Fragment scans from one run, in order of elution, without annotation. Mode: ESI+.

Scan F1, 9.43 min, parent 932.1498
S [>25%]: m/z 929.6683; 932.1458
M [5-25%]: m/z 115.0771; 117.0904; 175.1319; 928.1640; 928.6542; 929.1682; 930.1577; 930.6402

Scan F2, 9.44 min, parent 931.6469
S [>25%]: m/z 931.6472
M [5-25%]: m/z 845.0726; 928.6578; 929.1622; 929.6776
W [<5%]: m/z 101.0705; 233.1753; 390.2595; 737.5013; 927.7401

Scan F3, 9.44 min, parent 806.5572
S [>25%]: m/z 806.5551
M [5-25%]: m/z 81.0712; 157.1252; 785.5368; 802.6039; 803.5627; 803.6133; 804.0720; 804.5833
W [<5%]: m/z 554.3677

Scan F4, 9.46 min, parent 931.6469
S [>25%]: m/z 929.6722; 931.6460
M [5-25%]: m/z 117.0905; 929.1746
W [<5%]: m/z 87.0442; 505.3345; 679.4695; 796.5477; 928.1475; 928.6686

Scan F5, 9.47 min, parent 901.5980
S [>25%]: m/z 899.6223; 901.6000
M [5-25%]: m/z 87.0440; 878.5945; 879.1025; 899.1215
W [<5%]: m/z 229.1421; 417.2526; 879.5973; 880.1109

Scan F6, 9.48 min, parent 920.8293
S [>25%]: m/z 117.1116; 175.1665; 215.1868; 233.2182; 244.2150; 273.2376; 302.2678; 916.7897; 917.2941; 917.8059

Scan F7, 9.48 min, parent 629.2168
S [>25%]: m/z 629.2163
M [5-25%]: m/z 186.1591; 305.9315; 447.3827; 627.2355; 627.5884
W [<5%]: m/z 117.1115; 325.2855; 329.2704; 621.5359

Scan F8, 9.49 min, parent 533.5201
S [>25%]: m/z 249.1935; 533.5178
M [5-25%]: m/z 101.0905; 250.1965; 282.3316; 295.7600; 531.4098; 531.4863; 531.5366
W [<5%]: m/z 530.4394

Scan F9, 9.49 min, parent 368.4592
S [>25%]: m/z 366.2075
M [5-25%]: m/z 85.1095; 88.0921; 116.1356; 131.1142; 163.1025; 202.9614; 353.2966
W [<5%]: m/z 123.1380; 336.3149

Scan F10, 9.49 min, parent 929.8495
S [>25%]: m/z 929.8472
M [5-25%]: m/z 117.1132; 233.2222; 389.3240; 621.5349; 679.5812; 737.6478; 795.6904; 853.7621; 928.3353

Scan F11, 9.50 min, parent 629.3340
S [>25%]: m/z 629.3344
M [5-25%]: m/z 505.5279; 627.6982
W [<5%]: m/z 117.1358; 175.2000; 186.1959; 244.2606; 305.9950; 447.4583; 621.6586

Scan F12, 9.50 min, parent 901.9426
S [>25%]: m/z 899.4628; 901.9423
M [5-25%]: m/z 87.0776; 878.9313; 899.9723
W [<5%]: m/z 81.0609; 229.2271; 850.4075; 879.4377; 879.9374

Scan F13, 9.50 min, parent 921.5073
S [>25%]: m/z 99.1179; 101.1335; 117.1358; 175.1987; 215.2256; 233.2608; 244.2582; 273.2898; 679.7153; 917.4808

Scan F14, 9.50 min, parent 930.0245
S [>25%]: m/z 930.0275
M [5-25%]: m/z 117.1340; 175.1980; 447.4651; 563.5843; 621.6552; 679.7185; 737.7750; 795.8471; 928.5169

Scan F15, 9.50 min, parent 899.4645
S [>25%]: m/z 87.0769; 878.9219; 879.4235; 896.9805; 899.4676
M [5-25%]: m/z 842.2317; 879.9351; 895.9791; 896.0513; 897.4833

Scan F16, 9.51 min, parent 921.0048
S [>25%]: m/z 101.1339; 117.1358; 175.1990; 215.2257; 233.2641; 244.2584; 273.2906; 302.3218; 916.9719; 917.4741

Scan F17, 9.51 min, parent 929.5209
S [>25%]: m/z 929.5228
M [5-25%]: m/z 117.1340; 389.3973; 505.5218; 621.6498; 679.7158; 737.7802; 853.9050; 911.9731; 927.0331

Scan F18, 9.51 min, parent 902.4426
S [>25%]: m/z 899.4592; 902.4417
M [5-25%]: m/z 87.0764; 878.9372; 879.4341; 899.9684; 900.4695
W [<5%]: m/z 258.2650; 559.6510; 879.9288

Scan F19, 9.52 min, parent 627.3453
S [>25%]: m/z 81.0605; 117.1345; 186.1968; 247.9248; 447.4622; 467.4854; 505.5288; 621.6531; 625.7301; 627.3483

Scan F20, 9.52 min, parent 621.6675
S [>25%]: m/z 117.1354; 175.1988; 186.1944; 215.2276; 247.9246; 380.3944; 438.4560; 447.4604; 505.5283; 619.6050

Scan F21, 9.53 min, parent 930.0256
S [>25%]: m/z 930.0233
M [5-25%]: m/z 117.1355; 505.5261; 563.5900; 621.6593; 679.7225; 737.7869; 795.8414; 853.9114; 928.5092

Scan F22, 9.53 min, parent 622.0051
S [>25%]: m/z 99.1185; 117.1344; 247.9237; 267.2801; 273.2895; 389.3991; 438.4557; 563.5936; 619.6023; 619.6560

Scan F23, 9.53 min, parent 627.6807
S [>25%]: m/z 117.1352; 186.1967; 215.2278; 247.9244; 267.2766; 317.2907; 325.3394; 389.3957; 621.6566; 625.7338

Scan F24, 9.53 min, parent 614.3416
S [>25%]: m/z 108.1277; 117.1349; 166.1908; 175.2003; 186.1941; 215.2337; 233.2656; 611.6166; 611.6927; 612.1184

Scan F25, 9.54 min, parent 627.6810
S [>25%]: m/z 117.1356; 175.1970; 186.1941; 244.2583; 247.9245; 267.2776; 317.2929; 447.4614; 621.6581; 625.7306

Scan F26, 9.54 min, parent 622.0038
S [>25%]: m/z 117.1359; 175.1984; 215.2272; 267.2747; 380.3913; 389.4009; 409.4236; 438.4563; 505.5284; 619.6002

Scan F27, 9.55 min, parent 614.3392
S [>25%]: m/z 108.1272; 117.1348; 137.1590; 157.1812; 166.1892; 175.1984; 215.2319; 233.2635; 447.4603; 611.6276

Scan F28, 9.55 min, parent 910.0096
S [>25%]: m/z 87.0761; 99.1174; 101.1351; 115.1191; 117.1350; 175.1988; 204.2330; 233.2631; 262.2949; 291.3274

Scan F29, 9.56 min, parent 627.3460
S [>25%]: m/z 81.0616; 117.1357; 157.1806; 186.1945; 215.2279; 247.9243; 317.2913; 325.3481; 621.6594; 625.7388

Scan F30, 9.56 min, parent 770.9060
S [>25%]: m/z 572.7554; 590.7754; 591.7728; 752.8899; 753.8939
M [5-25%]: m/z 87.0776; 487.4893; 573.7592; 592.7856; 754.8948

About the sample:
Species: Homo sapiens
MS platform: maXis
Material: feces
Study: Danone fermentation study
Tags: fecal, fermentation, fermented foods
